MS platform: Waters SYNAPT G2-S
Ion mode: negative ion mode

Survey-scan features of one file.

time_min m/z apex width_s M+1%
8.68 374.244 9.8e4 4 20
8.68 408.220 2.5e4 4 24
8.68 395.310 4.6e3 4 -
8.72 485.326 1.2e4 4 26
8.72 553.313 3.7e3 4 -
8.74 297.153 4.7e4 10 16
8.74 499.305 3.4e4 4 31
8.74 567.292 7.4e3 4 38
8.74 251.129 4.9e3 4 -
8.75 595.287 2.3e4 7 28
8.75 335.223 1.0e4 3 -
8.77 360.221 9.0e3 6 20
8.77 277.144 4.3e3 8 -
8.79 645.302 8.2e3 8 31
8.82 852.568 8.6e3 84 -
8.82 321.210 7.0e3 7 17
8.82 827.560 3.8e3 84 -
8.83 850.557 2.7e4 84 -
8.85 870.544 3.7e3 45 -
8.87 621.303 7.2e4 5 26
8.87 116.929 1.2e4 101 -
8.87 385.223 9.8e3 4 -
8.87 826.555 8.0e3 104 -
8.88 855.591 1.3e4 108 -
8.90 555.271 2.8e4 5 28
8.90 507.272 2.5e4 5 25
8.92 417.101 4.4e3 16 30
8.92 531.272 3.8e3 5 27
8.92 853.574 3.6e3 53 -
8.94 309.174 2.6e4 7 17
8.94 577.356 1.5e4 9 37
8.94 1034.741 7.0e3 16 62
8.94 631.347 5.0e3 4 43
8.95 277.184 1.5e6 7 12
8.95 762.505 8.5e4 6 41
8.95 788.520 4.8e4 6 46
8.95 313.238 2.9e4 4 -
8.95 854.588 2.8e4 106 -
8.95 345.171 2.1e4 10 17
8.95 500.277 1.4e4 5 28
8.95 878.586 8.0e3 104 54
8.95 794.566 6.5e3 163 -
8.95 475.196 5.8e3 3 -
8.95 776.541 5.5e3 83 -
8.95 830.492 4.8e3 45 54
8.97 473.281 8.3e3 57 27
8.97 566.286 3.6e3 5 32
9.00 386.236 1.4e5 5 18
9.00 568.266 1.0e5 6 26
9.00 434.236 2.6e4 5 24
9.00 279.163 8.3e3 8 16
9.00 590.248 6.4e3 6 33
9.00 520.266 3.8e3 5 -
9.02 571.287 3.7e5 6 22
9.02 410.236 3.5e4 6 24
9.02 639.274 6.9e3 7 29
9.03 544.266 5.5e4 6 26
9.03 432.220 2.1e4 5 28
9.03 566.248 4.3e3 6 31
9.07 353.200 1.4e4 6 17
9.07 275.168 9.0e3 18 19
9.07 557.286 3.6e3 5 40
9.08 313.238 4.5e3 4 -
9.08 856.594 3.8e3 105 -
9.10 311.168 1.2e5 9 16
9.10 725.349 1.1e4 7 38
9.10 481.235 5.1e3 5 -
9.14 361.238 3.2e4 4 -
9.14 655.307 7.0e3 7 32
9.14 436.252 4.4e3 6 35
9.15 395.310 6.8e5 4 21
9.15 463.297 4.3e4 5 24
9.15 441.315 3.8e4 5 -
9.15 1152.866 2.5e4 4 68
9.15 397.225 1.1e4 6 19
9.15 695.482 8.5e3 4 -
9.15 394.303 6.9e3 5 -
9.15 881.598 3.9e3 5 40
9.18 337.238 6.1e3 5 -
9.20 597.303 1.6e5 7 24
9.20 498.261 5.0e4 5 24
9.20 566.248 4.5e3 8 -
9.22 441.252 6.2e3 7 20
9.23 586.313 2.5e4 4 -
9.23 669.323 2.0e4 6 30
9.23 851.560 1.3e4 104 -
9.23 526.292 1.2e4 4 28
9.25 361.237 1.1e4 4 -
9.25 751.364 5.1e3 8 42
9.25 412.251 4.3e3 6 23
9.27 362.236 5.3e4 6 17
9.28 395.309 1.0e6 4 21
9.28 463.296 4.2e4 4 24
9.28 1152.866 2.7e4 4 73
9.28 394.303 2.1e4 4 -
9.28 535.227 1.0e4 4 37
9.28 695.481 8.4e3 4 -
9.28 531.284 4.6e3 7 31
9.28 681.323 4.0e3 6 31
9.28 881.596 3.9e3 4 -
9.28 453.268 3.8e3 4 -
9.30 723.334 4.9e3 8 29
9.30 474.261 4.3e3 4 -
9.32 498.261 2.6e4 5 23
9.32 483.271 2.2e4 6 21
9.32 723.332 4.3e3 8 33
9.34 421.225 9.7e4 7 18
9.34 562.313 5.4e3 7 30
9.34 502.291 3.9e3 8 31
9.36 509.287 2.8e4 7 26
9.36 538.313 6.3e3 4 -
9.36 737.348 4.2e3 7 44
9.38 293.179 3.7e4 8 15
9.38 686.328 3.4e4 6 31
9.38 695.339 1.2e4 12 31
9.40 291.200 3.8e5 15 13
9.40 585.302 1.6e4 8 50
9.40 638.329 8.5e3 5 36
9.40 359.187 7.2e3 15 24
9.42 662.329 3.3e4 5 31
9.43 388.252 5.3e4 6 21
9.45 1048.756 4.7e3 15 -
9.47 496.267 1.6e4 5 21
9.48 325.184 8.3e4 10 16
9.48 450.262 2.5e4 4 23
9.48 656.318 6.5e3 4 36
9.50 686.329 2.4e4 6 34
9.52 538.314 1.9e4 5 25
9.52 478.293 1.3e4 6 24
9.52 632.319 7.4e3 5 27
9.55 662.329 1.9e4 6 37
9.55 874.487 1.1e4 53 53
9.55 475.261 5.1e3 7 -
9.56 638.329 7.5e3 7 -
9.58 524.277 6.0e5 4 25
9.58 624.202 4.4e4 4 38
9.58 592.264 2.0e4 4 -
9.58 327.233 1.9e4 4 21
9.60 544.265 4.6e3 4 -
9.60 656.318 4.4e3 7 -
9.62 500.277 6.0e5 4 23
9.62 612.329 2.5e5 4 28
9.62 476.277 1.3e5 4 21
9.62 552.308 8.5e4 4 26
9.62 600.202 4.7e4 4 30
9.62 303.233 3.1e4 5 19
9.62 684.259 2.8e4 4 40
9.62 1068.609 1.7e4 4 32
9.62 568.264 1.4e4 4 -
9.62 576.202 1.2e4 4 33
9.62 1043.606 8.0e3 7 -
9.62 858.528 7.7e3 4 47
9.65 564.329 4.4e5 4 25
9.65 588.329 2.0e5 4 26
9.65 504.309 1.9e5 4 22
9.65 528.308 8.1e4 4 24
9.65 636.259 3.7e4 4 35
9.65 279.233 2.1e4 5 18
9.65 660.259 1.8e4 5 37
9.65 632.318 8.4e3 4 39
9.65 810.529 7.8e3 4 48
9.65 337.205 5.8e3 8 20
9.65 834.529 5.6e3 4 44
9.67 483.310 8.7e3 4 -
9.68 524.277 4.5e5 5 25
9.68 624.202 2.9e4 4 41
9.68 592.264 1.4e4 6 -
9.73 612.329 1.2e5 5 29
9.73 552.308 5.5e4 5 26
9.73 684.259 1.5e4 5 40
9.73 685.354 7.9e3 7 32
9.75 500.277 3.2e5 5 23
9.75 600.202 2.9e4 5 37
9.75 568.264 9.4e3 5 -
9.75 713.349 8.1e3 8 35
9.75 307.195 7.1e3 9 17
9.75 739.365 4.2e3 10 39
9.75 580.288 3.9e3 7 33
9.76 476.277 9.9e4 4 20
9.76 753.380 3.6e4 9 34
9.76 576.202 1.2e4 4 31
9.76 381.230 5.3e3 6 17
9.76 544.264 3.9e3 4 -
9.78 588.329 5.7e4 4 28
9.78 528.308 3.1e4 4 27
9.78 526.292 2.5e4 4 26
9.78 660.259 6.2e3 4 -
9.78 769.375 5.2e3 9 32
9.80 564.329 1.6e5 4 23
9.80 504.308 8.6e4 4 22
9.80 270.207 1.7e4 5 15
9.80 636.259 1.4e4 4 46
9.82 599.319 1.4e6 11 26
9.82 554.324 4.2e3 4 -
9.83 667.306 1.3e4 12 28
9.83 699.243 1.3e4 10 38
9.83 295.228 9.1e3 6 19
9.83 701.349 5.5e3 9 33
9.85 683.339 2.0e4 8 32
9.85 739.235 4.0e3 11 50
